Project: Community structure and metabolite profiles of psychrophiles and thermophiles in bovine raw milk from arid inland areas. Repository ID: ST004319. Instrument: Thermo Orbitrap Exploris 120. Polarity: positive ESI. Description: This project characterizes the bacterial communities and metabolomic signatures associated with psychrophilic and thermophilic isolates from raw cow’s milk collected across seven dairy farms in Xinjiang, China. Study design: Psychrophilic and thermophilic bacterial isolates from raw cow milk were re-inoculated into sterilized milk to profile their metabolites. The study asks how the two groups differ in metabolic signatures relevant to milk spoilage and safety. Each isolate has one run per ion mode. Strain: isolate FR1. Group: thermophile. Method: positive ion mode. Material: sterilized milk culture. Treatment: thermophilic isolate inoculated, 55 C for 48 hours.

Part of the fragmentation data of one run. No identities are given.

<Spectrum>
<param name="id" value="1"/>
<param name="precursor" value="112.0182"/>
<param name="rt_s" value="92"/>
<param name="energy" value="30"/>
<mz>42.0340 70.9420 78.9991 79.9972 88.0045 89.0022 90.0006 97.0098 98.0074 100.0129</mz>
<intensity>1982 585 842 316 10000 5854 424 2874 1840 370</intensity>
</Spectrum>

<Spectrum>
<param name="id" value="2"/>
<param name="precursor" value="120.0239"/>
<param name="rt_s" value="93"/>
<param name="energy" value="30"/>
<mz>73.0845 120.0239</mz>
<intensity>2740 10000</intensity>
</Spectrum>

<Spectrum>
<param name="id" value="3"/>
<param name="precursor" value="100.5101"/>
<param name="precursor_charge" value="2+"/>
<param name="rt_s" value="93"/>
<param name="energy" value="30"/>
<mz>56.9651 59.0605 60.0447 65.4412 67.5100 70.0131 79.0180 80.6160 81.6183 88.0234 135.2454</mz>
<intensity>2673 5586 1021 1118 1790 2883 10000 1023 1014 2859 963</intensity>
</Spectrum>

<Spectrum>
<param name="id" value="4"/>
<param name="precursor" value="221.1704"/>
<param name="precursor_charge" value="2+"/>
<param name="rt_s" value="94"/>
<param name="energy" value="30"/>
<mz>58.0653 62.0602 81.0701 102.0916 119.0499 123.1172 140.1436 163.0394 178.1226 221.1700 258.1712 259.1748 302.1979 380.2824</mz>
<intensity>6670 2764 1229 10000 1137 5737 884 976 720 1774 7148 1377 1519 1398</intensity>
</Spectrum>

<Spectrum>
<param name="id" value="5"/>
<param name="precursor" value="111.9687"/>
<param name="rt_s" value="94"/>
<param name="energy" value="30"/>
<mz>42.0340 70.9420 78.9991 79.9967 88.0045 89.0021 90.0008 97.0098 98.0074 100.0123</mz>
<intensity>1913 476 720 323 10000 4856 359 3245 1492 350</intensity>
</Spectrum>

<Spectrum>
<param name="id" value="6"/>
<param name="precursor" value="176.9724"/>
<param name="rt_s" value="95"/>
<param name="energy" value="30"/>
<mz>45.0336 55.9345 114.9717 176.9733</mz>
<intensity>4465 1685 10000 2029</intensity>
</Spectrum>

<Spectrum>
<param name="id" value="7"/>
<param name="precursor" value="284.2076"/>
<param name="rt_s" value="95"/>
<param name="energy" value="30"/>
<mz>89.0597 137.8946 249.9062</mz>
<intensity>10000 3663 3552</intensity>
</Spectrum>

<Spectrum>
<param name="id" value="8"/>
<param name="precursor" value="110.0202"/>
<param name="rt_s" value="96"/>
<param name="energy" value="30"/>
<mz>42.0340 77.9989 86.0066 87.0042 88.0044 96.0096 97.0098</mz>
<intensity>1759 3447 379 10000 1279 424 334</intensity>
</Spectrum>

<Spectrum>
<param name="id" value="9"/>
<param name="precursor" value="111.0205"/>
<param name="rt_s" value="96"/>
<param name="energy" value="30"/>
<mz>42.0340 77.9989 87.0042 88.0043 89.0020 97.0097 98.0148 111.0204</mz>
<intensity>2041 4077 10000 4258 1115 888 304 454</intensity>
</Spectrum>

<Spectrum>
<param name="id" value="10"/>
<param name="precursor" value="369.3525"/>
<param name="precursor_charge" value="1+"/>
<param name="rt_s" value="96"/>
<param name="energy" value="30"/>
<mz>107.0861 147.1174 176.8445 253.3135 268.7838</mz>
<intensity>8228 10000 6763 6958 6768</intensity>
</Spectrum>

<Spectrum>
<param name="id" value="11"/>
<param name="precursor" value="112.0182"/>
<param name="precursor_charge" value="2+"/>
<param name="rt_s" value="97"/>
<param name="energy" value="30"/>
<mz>70.9418 78.9989 88.0044 88.5030 89.0021 90.5069 97.0097 98.0075 99.5124 100.0121 100.5101 115.9645 117.9598 133.9752</mz>
<intensity>561 657 10000 2129 5693 502 2576 1456 3315 544 2085 1057 535 779</intensity>
</Spectrum>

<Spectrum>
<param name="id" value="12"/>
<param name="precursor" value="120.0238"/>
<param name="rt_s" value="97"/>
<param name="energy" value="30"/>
<mz>56.9897 73.0844 106.9475 120.0238</mz>
<intensity>1790 2059 1937 10000</intensity>
</Spectrum>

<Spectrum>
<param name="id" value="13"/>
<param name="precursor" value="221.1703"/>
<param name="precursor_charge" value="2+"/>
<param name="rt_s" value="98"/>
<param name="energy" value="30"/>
<mz>58.0653 62.0603 81.0702 96.4171 102.0917 119.0500 123.1172 163.0392 178.1231 207.0757 221.1707 258.1712 270.7905 302.1943</mz>
<intensity>8247 2649 1781 1387 10000 3872 6372 1395 3765 1497 2043 9561 1531 1492</intensity>
</Spectrum>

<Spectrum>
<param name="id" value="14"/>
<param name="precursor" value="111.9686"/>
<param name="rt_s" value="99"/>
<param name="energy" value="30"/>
<mz>42.0340 70.9420 78.9992 88.0044 89.0021 90.0007 97.0098 98.0074 100.0122</mz>
<intensity>2294 583 734 10000 5083 431 3184 1401 414</intensity>
</Spectrum>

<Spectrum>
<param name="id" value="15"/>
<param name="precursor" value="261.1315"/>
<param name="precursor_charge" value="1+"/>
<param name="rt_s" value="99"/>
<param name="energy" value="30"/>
<mz>237.9086 261.1315</mz>
<intensity>83 10000</intensity>
</Spectrum>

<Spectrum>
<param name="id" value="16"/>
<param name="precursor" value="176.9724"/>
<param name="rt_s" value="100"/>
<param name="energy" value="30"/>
<mz>45.0338 114.9717 150.1332 176.9727</mz>
<intensity>3708 10000 1885 3916</intensity>
</Spectrum>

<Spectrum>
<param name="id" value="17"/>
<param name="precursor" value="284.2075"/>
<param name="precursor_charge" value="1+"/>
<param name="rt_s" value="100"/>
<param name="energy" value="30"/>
<mz>60.7134 72.7988 86.1240 89.0599 100.9465 176.6590 207.5350</mz>
<intensity>4230 4194 3605 10000 3746 4057 4623</intensity>
</Spectrum>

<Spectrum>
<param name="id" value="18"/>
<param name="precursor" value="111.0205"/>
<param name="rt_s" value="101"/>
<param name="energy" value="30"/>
<mz>42.0340 77.9989 87.0042 88.0044 89.0021 96.0096 97.0098</mz>
<intensity>2009 3108 10000 3767 922 459 1118</intensity>
</Spectrum>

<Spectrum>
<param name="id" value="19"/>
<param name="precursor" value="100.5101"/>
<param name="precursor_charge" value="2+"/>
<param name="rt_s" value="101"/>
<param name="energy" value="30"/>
<mz>56.9651 58.5047 59.0606 66.0853 67.5101 70.0129 79.0181 83.0493 88.0233</mz>
<intensity>2192 1179 5435 1085 2227 4170 10000 1184 3862</intensity>
</Spectrum>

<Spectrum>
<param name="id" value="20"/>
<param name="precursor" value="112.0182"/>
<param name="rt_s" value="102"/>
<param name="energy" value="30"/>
<mz>42.0340 70.9420 78.9990 88.0044 88.9526 89.0021 90.0008 97.0098 98.0075 100.0120 108.0202 112.0183</mz>
<intensity>1768 346 489 10000 407 5815 451 3452 2041 736 359 554</intensity>
</Spectrum>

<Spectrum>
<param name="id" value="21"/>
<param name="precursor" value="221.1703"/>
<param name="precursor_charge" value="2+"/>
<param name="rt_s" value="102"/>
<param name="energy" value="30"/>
<mz>57.2785 58.0653 60.1012 62.0604 102.0917 111.6621 119.0499 123.1171 163.0395 178.1239 194.5504 250.4983 258.1705</mz>
<intensity>2269 9571 2132 3187 10000 1821 5183 6592 3049 4295 2186 2084 5955</intensity>
</Spectrum>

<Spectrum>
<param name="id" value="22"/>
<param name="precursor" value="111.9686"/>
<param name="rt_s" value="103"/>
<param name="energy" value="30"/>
<mz>42.0340 70.9420 78.9991 79.9967 88.0045 89.0021 90.0011 97.0098 98.0075 100.0114</mz>
<intensity>2106 478 862 417 10000 4775 395 3103 1379 341</intensity>
</Spectrum>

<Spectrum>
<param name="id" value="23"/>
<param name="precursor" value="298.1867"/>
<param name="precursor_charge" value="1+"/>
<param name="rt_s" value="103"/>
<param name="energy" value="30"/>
<mz>76.0632 81.8882 122.8741 242.2196</mz>
<intensity>9834 9722 9775 10000</intensity>
</Spectrum>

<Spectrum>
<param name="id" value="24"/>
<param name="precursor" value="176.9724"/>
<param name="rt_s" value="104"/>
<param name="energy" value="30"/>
<mz>40.8156 45.0337 50.1830 62.2824 78.2279 83.1399 93.9524 102.4596 114.9714</mz>
<intensity>1486 1748 1742 1422 1707 1521 1449 1760 10000</intensity>
</Spectrum>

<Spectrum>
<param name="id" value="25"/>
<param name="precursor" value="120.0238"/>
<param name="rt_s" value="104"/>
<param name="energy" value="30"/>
<mz>46.0359 47.2207 99.6377 120.0244</mz>
<intensity>2228 1814 2007 10000</intensity>
</Spectrum>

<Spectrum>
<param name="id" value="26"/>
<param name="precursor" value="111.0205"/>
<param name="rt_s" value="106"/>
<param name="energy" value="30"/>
<mz>42.0340 77.9990 78.9991 87.0043 88.0045 89.0021 96.0095 97.0098 98.0074</mz>
<intensity>2068 3262 311 10000 3689 938 422 1121 326</intensity>
</Spectrum>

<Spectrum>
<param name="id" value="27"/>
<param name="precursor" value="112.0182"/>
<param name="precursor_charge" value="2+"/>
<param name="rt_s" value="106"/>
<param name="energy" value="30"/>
<mz>70.9419 78.9989 88.0044 88.5032 89.0021 90.0009 97.0097 98.0074 99.5124 100.5102 115.9642 117.9597 133.9751 138.9807</mz>
<intensity>617 574 10000 2279 6108 560 3091 1882 3806 2074 1274 637 859 590</intensity>
</Spectrum>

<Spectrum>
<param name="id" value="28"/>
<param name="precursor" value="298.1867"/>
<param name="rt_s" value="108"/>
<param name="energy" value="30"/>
<mz>82.5632 89.0605 103.9182</mz>
<intensity>7705 10000 7524</intensity>
</Spectrum>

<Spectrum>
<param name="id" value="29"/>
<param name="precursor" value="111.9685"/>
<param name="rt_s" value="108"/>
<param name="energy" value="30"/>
<mz>42.0340 70.9421 78.9992 88.0045 89.0021 90.0009 97.0098 98.0075 100.0119</mz>
<intensity>1975 547 770 10000 4822 335 3359 1536 400</intensity>
</Spectrum>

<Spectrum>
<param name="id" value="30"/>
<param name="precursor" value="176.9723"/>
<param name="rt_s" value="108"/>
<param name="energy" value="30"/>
<mz>47.7461 56.5584 74.1538 106.6203 114.9719 136.6979</mz>
<intensity>2094 1897 2330 1727 10000 2020</intensity>
</Spectrum>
